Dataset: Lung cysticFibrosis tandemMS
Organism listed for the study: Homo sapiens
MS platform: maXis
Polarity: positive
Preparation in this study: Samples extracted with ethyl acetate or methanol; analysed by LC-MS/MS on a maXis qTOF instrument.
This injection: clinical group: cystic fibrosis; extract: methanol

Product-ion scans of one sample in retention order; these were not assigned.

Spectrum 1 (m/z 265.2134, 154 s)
m/e I
96.077 29
109.100 24
128.060 29
140.009 35
147.984 23
148.845 29
150.993 23
162.126 26
174.973 42
176.014 23
176.141 26
186.057 39
198.153 34
201.149 30
202.894 29
205.163 29
215.189 31
215.989 48
219.173 28
223.917 25
228.865 25
235.172 65
240.945 24
242.194 28
242.811 23
243.891 28
244.177 100
245.908 23
249.223 24
253.215 26
256.187 34
262.950 23
263.142 25

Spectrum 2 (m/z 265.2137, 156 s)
m/e I
120.079 5
145.100 4
158.978 5
185.130 4
185.878 4
198.156 11
203.141 4
205.162 13
207.162 27
215.176 6
235.174 42
236.187 3
244.180 100
245.181 8
256.199 13

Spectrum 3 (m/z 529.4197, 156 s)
m/e I
112.075 9
112.112 15
147.113 8
149.131 10
177.968 8
213.161 8
219.041 8
255.210 8
271.207 8
282.924 9
306.001 8
340.261 13
355.127 8
358.273 34
359.279 14
360.279 9
372.214 10
376.285 26
377.290 12
401.290 8
411.735 8
413.312 26
422.179 8
430.343 8
436.924 9
450.898 8
470.286 8
470.359 10
475.412 8
479.215 8
487.353 100
488.353 35
489.355 12
495.385 8
523.017 8
525.953 8

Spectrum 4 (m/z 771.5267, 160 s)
m/e I
198.108 11
204.157 11
230.098 10
236.137 12
265.145 10
276.046 13
294.218 11
296.187 11
354.262 10
356.163 11
375.256 10
383.237 10
422.294 11
438.284 15
440.274 15
471.149 11
479.308 19
479.438 10
483.362 10
497.321 11
502.750 13
555.398 15
555.897 10
573.414 11
574.403 17
577.390 13
595.392 100
596.393 26
597.355 11
597.397 24
613.405 44
614.406 30
622.463 12
655.407 23
657.412 11
674.394 11

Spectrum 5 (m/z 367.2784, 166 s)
m/e I
97.099 42
100.076 47
115.075 89
116.070 43
121.102 48
122.919 45
136.082 49
157.099 42
158.116 84
158.150 66
159.090 42
159.123 42
162.134 44
184.170 41
184.949 42
201.129 39
209.135 40
209.170 53
211.180 51
234.232 39
238.014 50
252.031 76
257.223 42
264.094 42
282.081 49
283.211 42
297.074 51
298.151 46
303.105 48
309.215 100
315.045 39
347.194 41
349.120 42
353.016 61
361.733 42
362.119 42

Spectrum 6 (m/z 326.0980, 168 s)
m/e I
110.074 21
116.024 20
167.084 22
170.087 30
171.051 21
171.144 21
180.113 25
184.068 25
184.927 24
202.073 24
208.058 25
223.089 50
230.043 21
232.940 29
239.059 40
240.048 38
241.056 21
244.031 30
246.025 38
247.029 24
249.082 21
250.089 31
257.274 21
262.937 22
263.108 26
270.105 21
276.032 24
280.085 47
280.893 21
285.055 33
285.282 59
290.985 23
291.029 22
291.116 100
292.121 67
311.057 46

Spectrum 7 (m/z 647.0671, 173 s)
m/e I
102.119 7
117.092 8
140.077 6
158.979 11
160.967 12
207.138 7
234.135 8
241.096 7
243.180 6
249.025 6
258.114 7
272.126 6
275.035 12
290.052 7
292.058 7
294.037 6
302.880 6
306.079 7
308.071 6
353.986 57
354.980 16
355.983 100
356.987 10
357.980 18
358.716 8
358.984 6
359.987 6
373.205 6
373.997 6
522.800 6
540.321 6
560.098 6
577.817 6
602.810 8
638.844 8
645.054 11

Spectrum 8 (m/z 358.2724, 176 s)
m/e I
111.118 41
112.919 23
128.042 27
131.040 37
137.098 28
144.102 23
145.047 63
155.143 61
160.973 29
169.084 25
181.162 24
192.923 24
197.073 27
203.861 31
216.077 26
220.934 35
235.123 36
239.047 21
243.183 22
279.032 26
284.184 26
288.919 36
299.201 41
309.064 25
315.056 26
316.067 28
322.008 26
342.211 31
342.256 40
351.176 22
356.276 100

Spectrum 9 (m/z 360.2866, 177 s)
m/e I
96.042 29
103.040 29
124.036 29
135.079 23
144.097 51
155.081 24
156.987 29
158.970 23
171.953 31
205.070 27
219.171 29
232.073 33
244.165 34
250.078 27
255.169 24
257.159 27
275.019 20
283.192 30
295.147 26
302.105 27
304.055 26
314.950 25
319.984 33
339.050 26
339.911 30
343.235 43
357.283 21
358.257 100

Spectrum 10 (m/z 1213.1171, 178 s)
m/e I
127.054 8
129.067 9
146.134 10
158.978 29
160.972 9
215.157 9
225.047 8
235.825 10
274.336 11
274.966 10
275.037 100
276.041 29
277.037 92
278.037 18
279.034 12
280.031 9
292.064 62
293.069 9
294.060 49
296.051 9
437.203 8
503.160 8
756.836 8
861.914 10
893.196 8
899.468 11
921.996 57
923.018 14
957.826 8
1001.379 12
1050.023 9
1054.172 8
1130.801 9
1147.588 10
1151.190 9
1180.050 7

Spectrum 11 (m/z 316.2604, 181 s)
m/e I
101.058 14
144.100 18
158.971 9
169.123 10
193.905 10
194.970 12
201.174 10
204.105 13
209.156 11
211.212 9
215.137 10
220.929 10
221.074 10
229.917 10
234.138 9
243.214 9
245.961 10
251.130 9
257.174 100
258.176 10
259.138 10
263.002 10
267.890 10
268.079 11
271.208 11
273.066 17
275.015 10
275.038 18
276.026 12
278.205 10
292.184 9
295.947 9
299.242 9
314.110 10

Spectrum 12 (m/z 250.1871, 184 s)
m/e I
110.072 46
115.958 47
132.903 49
134.119 100
136.075 79
139.008 53
147.047 53
156.975 58
158.960 80
158.980 75
161.114 59
177.072 64
178.927 54
182.960 46
184.073 70
187.888 70
194.057 72
199.117 75
202.013 54
204.080 67
207.078 54
232.086 68
241.981 71
247.994 54
248.119 59
248.147 59
